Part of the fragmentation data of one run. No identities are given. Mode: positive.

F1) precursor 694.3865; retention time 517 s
over 15%: 103.076	147.101	225.043
up to 15%: 237.079	147.047	89.060	104.079	255.089	227.022	191.073

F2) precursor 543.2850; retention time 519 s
over 15%: 103.076	237.079
up to 15%: 147.101	225.043	89.060	238.080	249.083	223.063	299.061	91.058

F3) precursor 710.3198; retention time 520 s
over 15%: 355.070	103.076	309.278	285.009	91.058	356.070	147.101	357.068
up to 15%: 286.010	373.080

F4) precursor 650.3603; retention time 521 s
over 15%: 103.076	147.101	225.043
up to 15%: 237.079	207.086	104.079	255.090	281.105	89.060

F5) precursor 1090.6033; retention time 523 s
over 15%: 103.076	147.101
up to 15%: 299.061	237.079	181.071	207.087	147.047	89.060	225.042

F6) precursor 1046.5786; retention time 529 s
over 15%: 103.076	147.101	299.062
up to 15%: 89.060	147.047	237.079	300.062	104.079	181.071	225.043

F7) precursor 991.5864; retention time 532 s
over 15%: 103.076	991.586	147.101
up to 15%: 89.060	95.016	147.049	813.451	639.407	133.086	348.181

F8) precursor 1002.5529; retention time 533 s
over 15%: 103.076	147.101	299.061
up to 15%: 89.060	147.047	181.071	104.079	300.062	225.043	237.079

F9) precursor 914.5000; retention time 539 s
over 15%: 103.076	147.102
up to 15%: 299.061	104.079	237.079	89.060	147.047	181.071

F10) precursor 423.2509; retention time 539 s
over 15%: 359.209	189.006	174.990	377.219	173.011	177.008	103.076	203.021	361.205	341.198

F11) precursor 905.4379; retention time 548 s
over 15%: 905.439	103.076	147.101
up to 15%: 89.060	95.016	133.086	104.079	147.047	87.044	167.055

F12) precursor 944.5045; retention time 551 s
over 15%: 103.076	147.101	299.061	167.055
up to 15%: 89.060	147.047	104.079	133.086	95.016	225.043

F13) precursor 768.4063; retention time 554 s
over 15%: 103.076	147.101
up to 15%: 299.061	167.055	147.047	237.079	225.042	89.060	104.079	311.097

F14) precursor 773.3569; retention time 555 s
over 15%: 773.359	103.076
up to 15%: 147.101	147.047	89.060	95.016	104.079	133.086	225.043	145.068

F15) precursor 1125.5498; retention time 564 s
over 15%: 255.232	103.076	309.278	1125.549	147.101
up to 15%: 89.060	283.268	133.086	104.080	95.017

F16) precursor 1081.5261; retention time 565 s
over 15%: 103.076	255.231	309.278	1081.524	147.101
up to 15%: 89.060	283.263	133.088	147.047	281.248

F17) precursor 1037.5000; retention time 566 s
over 15%: 103.076	1037.499	147.102	255.232
up to 15%: 309.278	89.060	95.016	104.079	147.047	133.086

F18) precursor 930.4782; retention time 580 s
over 15%: 103.076	147.101	239.095
up to 15%: 147.047	299.061	89.060	167.055	95.016	91.058	87.044

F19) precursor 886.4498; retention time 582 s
over 15%: 103.076	147.101
up to 15%: 239.095	147.047	299.061	89.060	167.055	104.079	237.079	91.058

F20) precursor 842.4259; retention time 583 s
over 15%: 103.076	147.101
up to 15%: 239.095	299.061	147.047	167.055	237.079	89.060	104.080	95.016

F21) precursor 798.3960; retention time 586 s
over 15%: 103.076	147.102
up to 15%: 239.095	299.061	237.079	167.055	104.079	91.058	89.060	147.047

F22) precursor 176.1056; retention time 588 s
over 15%: 135.079	176.106	134.071	82.053	95.061	94.053
up to 15%: 136.086	108.069	93.045	161.082

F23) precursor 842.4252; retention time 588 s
over 15%: 103.076	147.101
up to 15%: 239.095	89.060	299.061	147.047	309.279	95.016	167.056	225.043

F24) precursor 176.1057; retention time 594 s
over 15%: 135.079	176.106	134.071	82.053	95.061
up to 15%: 94.053	136.085	93.045	161.082	108.069

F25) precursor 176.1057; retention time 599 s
over 15%: 135.079	176.106	134.071	82.053	95.061
up to 15%: 94.053	136.086	93.045	161.082	153.089

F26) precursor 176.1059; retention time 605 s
over 15%: 135.079	134.071	176.106	82.053	95.061	94.053
up to 15%: 136.086	93.045	108.068	153.090

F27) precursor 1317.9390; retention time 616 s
over 15%: 1317.935	103.076	147.102
up to 15%: 309.284	89.061	1035.688	310.287	91.059

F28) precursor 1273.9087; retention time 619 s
over 15%: 1273.908	103.076
up to 15%: 147.103	89.061	991.662	309.282	310.285	311.289	147.049	95.017

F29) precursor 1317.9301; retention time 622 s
over 15%: 103.076	1317.934	147.103
up to 15%: 309.283

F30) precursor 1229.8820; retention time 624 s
over 15%: 1229.882	103.076
up to 15%: 147.102	309.280	947.637	310.285	89.061	95.017

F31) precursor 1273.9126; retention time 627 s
over 15%: 1273.908	103.076	147.101
up to 15%: 89.060	310.286	225.044

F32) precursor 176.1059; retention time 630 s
over 15%: 135.079	134.071	176.106	82.053	95.061	94.053
up to 15%: 136.086	108.068	93.045	161.082

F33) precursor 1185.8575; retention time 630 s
over 15%: 1185.857	103.076
up to 15%: 310.283	147.102	309.279	903.603	89.060	311.285	87.045	447.350

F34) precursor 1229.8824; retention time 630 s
over 15%: 1229.884	103.076
up to 15%: 147.101	309.281	310.284	311.287	947.633	89.060

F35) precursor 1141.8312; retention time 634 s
over 15%: 1141.830	103.076
up to 15%: 147.102	859.588	147.049	104.080	310.287	299.066	225.046	95.017

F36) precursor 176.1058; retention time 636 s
over 15%: 135.079	176.106	134.071	82.053	95.061	94.053
up to 15%: 136.086	93.045	108.069	161.082

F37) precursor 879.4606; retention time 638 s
over 15%: 103.076	147.102
up to 15%: 89.060	95.016	225.043	147.047	299.061	91.059	133.086	104.080

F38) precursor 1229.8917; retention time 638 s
over 15%: 103.076	1229.882	147.103
up to 15%: 89.061	133.088	822.153

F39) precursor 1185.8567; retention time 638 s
over 15%: 1185.857	103.076
up to 15%: 147.103	309.284	903.627	311.289	447.355	89.061	95.017

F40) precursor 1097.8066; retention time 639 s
over 15%: 1097.804	103.076
up to 15%: 147.103	89.060	815.562	147.049	225.045	447.353	91.058

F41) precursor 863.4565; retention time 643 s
over 15%: 103.076	147.102
up to 15%: 200.237	89.061	147.047	133.086	225.046	95.017	91.058	104.080

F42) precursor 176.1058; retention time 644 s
over 15%: 135.079	176.106	134.071	82.053	95.061
up to 15%: 94.053	136.086	161.082	108.069	93.045

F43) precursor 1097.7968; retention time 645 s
over 15%: 1097.804	103.076
up to 15%: 815.548	147.103	89.061	309.282	816.561	133.087	104.080	95.017

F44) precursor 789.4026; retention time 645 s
over 15%: 103.076	147.103
up to 15%: 89.060	133.087	95.017	147.049	104.080	91.059	225.046

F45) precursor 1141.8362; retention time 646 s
over 15%: 1141.828	103.076
up to 15%: 147.102	89.061	860.600

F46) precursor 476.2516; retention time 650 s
over 15%: 200.237	90.977	201.244	155.070	433.214
up to 15%: 184.891	217.109

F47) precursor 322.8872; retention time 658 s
over 15%: 217.107	276.854	173.081	278.856	155.070	259.895	277.853	111.044	231.904	241.884

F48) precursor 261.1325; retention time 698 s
over 15%: 155.070	237.908	261.136	173.083	149.023	111.044	84.961
up to 15%: 129.056	156.075	114.092

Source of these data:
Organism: Homo sapiens
MS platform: Q Exactive
Study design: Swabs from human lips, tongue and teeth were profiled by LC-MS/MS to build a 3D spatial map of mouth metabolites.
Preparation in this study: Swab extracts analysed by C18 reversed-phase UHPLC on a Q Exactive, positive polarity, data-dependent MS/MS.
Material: mouth swab
Method: C18 RP-UHPLC, Q Exactive, positive mode
Data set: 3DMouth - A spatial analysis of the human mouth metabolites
